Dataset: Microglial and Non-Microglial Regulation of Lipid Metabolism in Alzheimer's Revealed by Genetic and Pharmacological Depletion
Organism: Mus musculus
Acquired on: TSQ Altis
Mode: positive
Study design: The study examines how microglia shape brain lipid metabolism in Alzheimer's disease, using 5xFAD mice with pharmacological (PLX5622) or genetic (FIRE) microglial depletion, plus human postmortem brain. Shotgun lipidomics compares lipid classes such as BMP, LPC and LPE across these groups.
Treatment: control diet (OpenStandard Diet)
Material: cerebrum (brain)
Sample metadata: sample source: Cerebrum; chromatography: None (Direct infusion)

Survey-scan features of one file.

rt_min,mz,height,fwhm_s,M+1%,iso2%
6.00,942.7,2.9e5,54,-,-
6.00,950.7,2.8e5,17,-,-
6.00,917.4,2.7e5,42,-,-
6.03,746.3,9.8e5,6,-,-
6.03,910.0,3.1e5,10,-,-
6.03,894.6,3.0e5,38,-,-
6.03,948.5,2.7e5,36,-,-
6.04,728.1,2.7e5,3,-,-
6.04,615.3,2.7e5,55,-,-
6.05,750.2,7.4e5,6,-,-
6.05,730.6,6.6e5,90,-,-
6.05,941.7,3.2e5,51,-,-
6.05,969.9,3.1e5,22,-,-
6.05,943.4,3.1e5,7,-,-
6.05,889.4,2.8e5,31,-,-
6.07,823.9,4.1e5,5,-,-
6.07,915.7,3.5e5,51,-,-
6.07,873.6,3.1e5,22,-,-
6.07,971.3,3.0e5,26,-,-
6.07,919.5,3.0e5,38,-,-
6.07,923.7,2.8e5,23,-,-
6.07,892.1,2.7e5,9,-,-
6.07,930.1,2.7e5,11,-,-
6.07,912.9,2.7e5,34,-,-
6.07,982.6,2.7e5,26,95,-
6.09,900.9,3.5e5,8,-,-
6.11,870.9,3.0e5,15,-,-
6.11,910.7,2.7e5,56,-,-
6.12,995.7,2.7e5,17,-,-
6.13,691.2,2.7e5,9,-,-
6.13,716.2,2.6e5,11,-,-
6.15,985.1,3.3e5,15,76,-
6.16,824.3,4.6e5,10,-,-
6.16,898.7,4.2e5,22,-,-
6.16,879.5,3.1e5,73,-,-
6.16,934.5,2.7e5,18,-,-
6.17,826.8,4.9e5,10,-,-
6.17,897.6,4.1e5,30,-,-
6.17,717.2,3.4e5,17,-,-
6.17,943.6,2.9e5,16,-,-
6.17,916.7,2.7e5,20,-,-
6.17,617.3,2.7e5,44,-,-
6.19,825.9,3.4e5,11,-,-
6.19,904.5,2.9e5,43,-,-
6.19,921.9,2.9e5,16,-,-
6.19,877.2,2.9e5,11,-,-
6.20,732.4,3.2e5,6,-,-
6.20,868.9,3.0e5,7,-,-
6.20,924.7,2.9e5,43,-,-
6.20,918.7,2.8e5,45,-,-
6.21,903.5,2.8e5,53,-,-
6.23,745.5,4.1e5,67,-,-
6.23,864.0,3.4e5,6,-,-
6.23,828.1,3.4e5,5,-,-
6.23,905.6,3.3e5,39,-,-
6.23,910.2,3.3e5,5,-,-
6.23,690.2,2.9e5,9,-,-
6.23,940.4,2.8e5,33,-,-
6.23,998.3,2.7e5,6,-,-
6.23,720.7,2.6e5,28,-,-
6.24,717.6,3.8e5,32,-,-
6.24,938.6,2.9e5,9,-,-
6.24,925.6,2.7e5,73,-,-
6.24,651.1,2.6e5,7,-,-
6.25,748.7,9.8e5,21,-,-
6.25,630.5,2.7e5,83,-,-
6.27,823.2,5.0e5,9,-,-
6.27,703.4,3.2e5,47,-,-
6.27,963.5,2.8e5,34,-,-
6.27,957.5,2.8e5,35,-,-
6.27,924.9,2.6e5,30,-,-
6.28,865.6,3.5e5,49,84,-
6.29,926.6,3.1e5,210,-,-
6.29,929.3,2.7e5,18,-,-
6.29,979.8,2.6e5,42,-,-
6.29,685.5,2.6e5,207,-,-
6.31,904.8,2.7e5,10,-,-
6.32,892.6,3.8e5,18,67,-
6.32,704.7,3.5e5,14,-,-
6.32,657.6,2.8e5,42,-,-
6.32,995.7,2.7e5,176,-,-
6.32,908.9,2.7e5,30,-,-
6.33,746.4,1.1e6,29,-,-
6.33,748.3,8.9e5,8,-,-
6.33,970.8,2.9e5,21,-,-
6.35,864.0,4.0e5,7,-,-
6.36,603.5,4.5e5,378,-,-
6.36,876.6,3.6e5,189,-,-
6.37,878.6,3.5e5,202,-,-
6.37,969.4,3.1e5,29,-,-
6.39,688.8,3.2e5,14,-,-
6.39,952.1,2.9e5,10,-,-
6.39,889.3,2.9e5,12,-,-
6.40,718.7,3.2e5,16,-,-
6.40,908.1,2.8e5,34,-,-
6.40,972.9,2.6e5,22,-,-
6.41,707.5,4.9e5,204,-,-
6.41,727.4,3.8e5,16,74,-
6.41,860.2,3.1e5,6,-,-
6.41,961.7,3.1e5,18,-,-
6.41,706.4,2.9e5,12,-,-
6.41,910.1,2.6e5,3,68,-
6.43,721.7,4.4e5,12,-,-
6.43,896.7,3.6e5,44,-,-
6.43,852.1,3.5e5,7,-,-
6.43,887.6,3.0e5,38,-,-
6.43,892.8,2.6e5,3,-,-
6.44,874.7,3.3e5,12,-,-
6.44,879.7,3.2e5,179,-,-
6.44,890.0,2.6e5,5,-,-
6.45,922.9,2.7e5,44,-,-
6.47,645.7,3.9e5,18,61,-
6.47,826.1,3.1e5,7,-,-
6.47,903.2,2.8e5,7,88,-
6.47,908.5,2.7e5,33,-,-
6.47,720.8,2.7e5,21,-,-
6.48,749.9,4.1e5,4,-,-
6.48,717.3,3.6e5,4,-,-
6.48,930.8,2.8e5,7,-,-
6.48,951.8,2.6e5,28,-,-
6.48,938.5,2.6e5,21,76,-
6.48,972.3,2.6e5,9,-,-
6.49,876.8,3.3e5,10,74,-
6.49,687.5,3.3e5,28,-,-
6.49,953.7,3.1e5,26,-,-
6.49,718.4,3.0e5,39,-,-
6.49,952.6,3.0e5,45,-,-
6.51,898.6,4.5e5,23,-,-
6.51,629.5,3.5e5,22,-,-
6.51,873.6,3.1e5,17,-,-
6.51,892.0,2.7e5,18,-,-
6.53,885.6,3.4e5,193,-,-
6.53,844.2,2.6e5,5,-,-
6.55,749.4,6.4e5,14,-,-
6.55,719.4,3.0e5,43,-,-
6.55,922.2,2.6e5,6,-,-
6.56,661.8,2.7e5,21,-,-
6.57,715.5,2.8e5,51,-,-
6.57,971.8,2.8e5,32,78,-
6.57,954.9,2.6e5,157,-,-
6.59,731.2,4.3e5,7,-,-
6.59,929.7,2.8e5,20,-,-
6.59,961.4,2.6e5,10,-,-
6.60,866.6,3.5e5,22,-,-
6.60,911.6,3.2e5,36,-,-
6.60,719.9,2.7e5,156,-,-
6.60,916.4,2.7e5,26,89,-
6.60,954.3,2.6e5,11,84,-
6.60,635.1,2.6e5,28,-,-
6.61,744.7,4.1e5,6,-,-
6.61,896.4,3.5e5,10,-,-
6.61,931.5,2.7e5,47,-,-
6.63,912.5,3.1e5,29,-,-
6.63,984.6,2.8e5,38,-,-
6.63,627.3,2.7e5,183,-,-
6.63,621.1,2.7e5,9,-,-
6.64,885.1,2.9e5,6,-,-
6.64,950.5,2.8e5,30,-,-
6.64,921.5,2.7e5,149,-,-
6.64,615.6,2.6e5,21,-,-
6.65,902.6,3.2e5,29,-,-
6.67,913.9,5.5e5,10,-,-
6.67,730.2,4.4e5,9,-,-
6.67,827.4,3.1e5,18,-,-
6.67,667.1,3.1e5,22,-,-
6.67,893.1,3.0e5,14,-,-
6.67,945.5,2.7e5,13,-,-
6.68,744.2,3.7e5,3,-,-
6.68,874.5,3.5e5,13,81,-
6.68,953.1,2.9e5,21,-,-
6.69,970.4,3.5e5,11,-,-
6.69,994.0,2.9e5,9,-,-
6.72,704.2,3.3e5,8,-,-
6.72,923.5,3.1e5,33,-,-
6.72,927.9,3.0e5,26,-,-
6.72,922.5,2.7e5,23,-,-
6.73,655.6,2.8e5,91,-,-
6.75,745.5,4.4e5,341,-,-
6.75,870.2,3.5e5,11,-,-
6.75,718.6,2.9e5,6,-,-
6.75,721.2,2.8e5,7,-,-
6.75,893.7,2.8e5,17,-,-
6.75,935.6,2.8e5,35,-,-
6.75,967.6,2.7e5,55,-,-
6.75,934.7,2.6e5,30,-,-
6.76,710.3,7.5e5,14,-,-
6.76,914.3,3.6e5,7,-,-
6.76,728.6,3.4e5,148,-,-
6.76,912.1,2.9e5,18,-,-
6.76,972.3,2.7e5,157,93,-
6.77,749.5,6.1e5,16,-,-
6.77,890.6,2.8e5,217,-,-
6.77,919.6,2.7e5,160,-,-
6.79,907.6,3.0e5,21,-,-
6.79,888.6,2.9e5,145,-,-
6.79,933.1,2.7e5,164,-,-
6.79,952.0,2.6e5,18,-,-
6.79,998.5,2.6e5,142,-,-
6.79,677.0,2.6e5,12,-,-
6.80,675.2,8.0e5,6,-,-
6.80,880.6,3.3e5,190,-,-
6.80,990.0,2.9e5,13,-,-
6.80,877.1,2.9e5,23,-,-
6.80,717.2,2.8e5,8,-,-
6.80,961.8,2.7e5,171,-,-
6.80,977.0,2.7e5,12,-,-
6.80,987.8,2.6e5,27,-,-
6.80,943.2,2.6e5,16,-,-
6.81,898.7,4.1e5,11,-,-
6.81,716.6,3.3e5,151,-,-
6.81,687.9,3.1e5,4,-,-
6.81,875.7,3.1e5,171,-,-
6.81,911.3,2.6e5,10,-,-
6.83,720.5,3.1e5,155,-,-
6.83,605.4,2.9e5,51,-,-
6.84,896.1,3.4e5,14,-,-
6.84,916.8,3.0e5,5,-,-
6.84,942.2,2.9e5,133,-,-
6.84,953.3,2.9e5,4,-,-
6.84,936.6,2.8e5,13,-,-
6.85,868.3,2.9e5,13,-,-
6.85,938.8,2.8e5,152,-,-
6.85,719.1,2.7e5,7,-,-
6.85,931.3,2.6e5,6,91,-
6.87,748.4,8.9e5,199,-,-
6.87,730.6,6.2e5,137,-,-
6.87,904.8,3.1e5,164,-,-
6.87,939.2,2.9e5,152,-,-
6.87,950.1,2.8e5,5,-,-
6.87,928.7,2.7e5,162,-,-
6.87,637.7,2.6e5,9,-,-
6.88,828.6,6.3e5,215,-,-
6.88,913.7,5.3e5,12,-,-
6.88,717.6,3.5e5,187,-,-
6.88,887.7,3.0e5,162,-,-
6.88,625.4,3.0e5,311,-,-
6.88,910.9,3.0e5,11,-,-
6.88,718.1,2.9e5,145,-,-
6.88,881.0,2.8e5,135,-,-
6.89,745.7,4.9e5,6,-,-
6.89,729.5,3.8e5,199,-,-
6.89,687.5,3.7e5,185,-,-
6.89,912.8,3.3e5,167,-,-
6.89,908.6,2.9e5,332,-,-
6.91,896.5,4.2e5,9,-,-
6.91,895.4,3.8e5,170,-,-
6.91,934.6,2.9e5,5,-,-
6.91,893.2,2.8e5,9,-,-
6.91,688.8,2.8e5,4,-,-
6.91,918.2,2.7e5,10,-,-
6.91,909.5,2.7e5,169,-,-
6.91,659.3,2.6e5,143,-,-
6.91,956.2,2.6e5,9,-,-
6.92,726.6,4.4e5,172,-,-
6.92,857.6,3.7e5,345,-,-
6.92,932.3,3.1e5,143,-,-
6.92,968.5,3.0e5,175,-,-
6.92,861.1,2.9e5,7,-,-
6.92,947.7,2.7e5,149,-,-
6.92,621.1,2.7e5,6,-,-
6.92,715.4,2.6e5,140,-,-
6.92,969.9,2.6e5,18,-,-
6.92,988.3,2.6e5,7,-,-
6.93,691.4,4.2e5,365,-,-
6.93,733.0,3.5e5,7,-,-
6.93,856.8,3.4e5,135,-,-
6.93,906.7,3.1e5,23,-,-
6.93,892.6,3.0e5,193,82,-
6.93,910.6,2.9e5,201,91,-
6.93,882.1,2.7e5,17,-,-
6.93,936.1,2.6e5,14,-,-
6.93,926.3,2.6e5,190,-,-
6.93,995.5,2.6e5,11,-,-
6.95,865.6,4.1e5,326,-,-
6.95,867.5,3.4e5,14,-,-
6.95,901.6,3.1e5,340,-,-
6.95,874.2,2.8e5,146,-,-
6.95,927.6,2.8e5,133,-,-
6.95,939.6,2.7e5,154,-,-
6.95,973.6,2.6e5,21,-,-
6.95,982.7,2.6e5,138,-,-
6.96,913.8,5.1e5,187,-,-
6.96,877.7,3.5e5,159,-,-
6.96,688.3,3.2e5,168,-,-
6.96,629.6,2.8e5,135,-,-
6.96,989.3,2.8e5,137,-,-
6.97,856.2,3.0e5,127,-,-
6.97,935.1,2.7e5,147,-,-
6.99,672.6,3.6e5,126,-,-
6.99,727.2,2.6e5,129,-,-
7.00,881.6,3.7e5,196,-,-
7.00,946.5,3.4e5,177,-,-
7.00,943.6,2.9e5,143,84,-
7.00,615.3,2.9e5,227,-,-
7.00,970.6,2.8e5,140,-,-
7.00,941.7,2.6e5,129,-,-
7.00,936.8,2.6e5,127,-,-
7.00,929.7,2.6e5,321,-,-
7.00,921.7,2.6e5,174,76,-
9.04,744.7,3.5e5,128,-,-
9.04,690.5,3.1e5,171,-,-
9.07,411.2,3.0e5,60,-,-
9.07,639.3,2.8e5,159,-,-
9.09,898.1,3.0e5,139,-,-
9.11,866.6,3.5e5,356,-,-
9.11,630.8,2.7e5,138,-,-
9.13,373.1,4.7e5,60,-,-
9.13,860.4,4.0e5,138,-,-
9.13,389.1,3.3e5,60,-,-
9.15,858.6,3.8e5,146,-,-
9.15,559.4,2.6e5,29,-,-
9.18,710.4,8.8e5,17,-,-
9.18,538.3,3.5e5,60,-,-
9.18,647.5,3.1e5,182,-,-
9.18,914.3,3.1e5,14,-,-
9.20,599.1,4.1e5,17,-,-
9.20,726.2,3.2e5,12,-,-
9.20,721.1,2.9e5,18,-,-
9.20,511.2,2.7e5,48,-,-
9.20,873.1,2.7e5,18,-,-
9.20,911.4,2.6e5,9,-,-
9.20,591.3,2.6e5,22,-,-
9.22,378.2,8.0e5,60,-,-
9.22,896.8,3.4e5,137,-,-
9.22,969.8,3.0e5,143,-,-
9.22,719.6,2.8e5,8,-,-
9.24,828.2,4.5e5,20,-,-
9.24,367.1,3.3e5,60,-,-
9.24,583.3,2.9e5,49,-,-
9.24,876.2,2.8e5,140,-,-
9.24,884.3,2.6e5,13,-,-
9.26,467.2,3.2e5,60,-,-
9.28,888.6,2.9e5,16,-,-
9.28,971.3,2.7e5,151,-,-
9.28,954.5,2.6e5,183,-,-
9.31,826.3,3.6e5,18,-,-
9.31,655.5,2.7e5,150,-,-
9.31,903.6,2.7e5,173,-,-
9.33,461.2,7.4e5,60,30,-
9.33,886.6,3.2e5,157,-,-
9.33,943.8,2.9e5,31,-,-
9.33,980.5,2.8e5,29,-,-
9.33,875.4,2.8e5,9,-,-
9.33,486.3,2.7e5,60,-,-
9.35,350.2,4.8e6,60,-,-
9.35,453.2,4.4e5,60,-,-
9.35,956.3,2.8e5,31,-,-
9.35,449.2,2.7e5,60,-,-
9.35,521.0,2.6e5,14,-,-
9.37,359.2,4.3e5,60,-,-
9.37,609.1,3.0e5,7,-,-
9.39,748.1,8.2e5,149,-,-
9.39,748.9,7.4e5,22,-,-
9.39,599.3,3.7e5,9,-,-
9.39,878.6,3.2e5,44,-,-
9.39,619.5,2.7e5,207,-,-
9.39,945.7,2.6e5,321,70,-
9.39,930.9,2.6e5,13,-,-
9.41,601.5,4.2e5,12,-,-
9.44,363.3,4.0e6,60,-,-
9.44,362.2,4.2e5,60,-,-
9.44,897.3,4.0e5,9,-,-
9.44,353.1,3.0e5,60,-,-
9.44,970.4,2.9e5,26,-,-
9.44,489.3,2.7e5,60,-,-
9.46,599.0,4.1e5,8,-,-
9.46,667.4,3.2e5,177,-,-
9.46,661.5,2.6e5,184,-,-
9.48,731.3,4.9e5,18,-,-
9.48,884.6,3.7e5,395,-,-
9.48,566.3,3.1e5,181,-,-
9.48,688.5,2.8e5,22,-,-
9.48,715.5,2.8e5,180,-,-
9.50,668.4,2.7e5,340,-,-
9.50,720.5,2.6e5,176,-,-
9.50,607.3,2.6e5,215,-,-
9.52,465.2,1.4e6,60,-,-
9.52,824.3,5.7e5,153,-,-
9.52,870.6,3.8e5,356,-,-
9.52,409.2,3.1e5,60,-,-
9.52,445.2,2.9e5,60,-,-
9.52,960.6,2.7e5,17,-,-
9.52,395.2,2.7e5,60,-,-
9.54,730.3,5.5e5,13,-,-
9.54,437.2,5.3e5,60,-,-
9.54,971.8,2.9e5,18,-,-
9.54,928.4,2.7e5,25,-,-
9.54,615.5,2.6e5,20,-,-
9.57,871.6,3.6e5,338,-,-
9.57,971.2,2.7e5,162,-,-
9.59,916.7,3.3e5,334,-,-
9.59,895.4,2.9e5,44,-,-
9.61,747.0,7.7e5,8,-,-
9.63,867.6,2.8e5,307,-,-
9.65,895.9,3.0e5,155,-,-
9.65,873.1,2.9e5,12,-,-
9.65,889.8,2.8e5,12,-,-
9.65,948.7,2.6e5,183,-,-
9.67,898.6,4.2e5,173,-,-
9.67,687.9,3.3e5,17,-,-
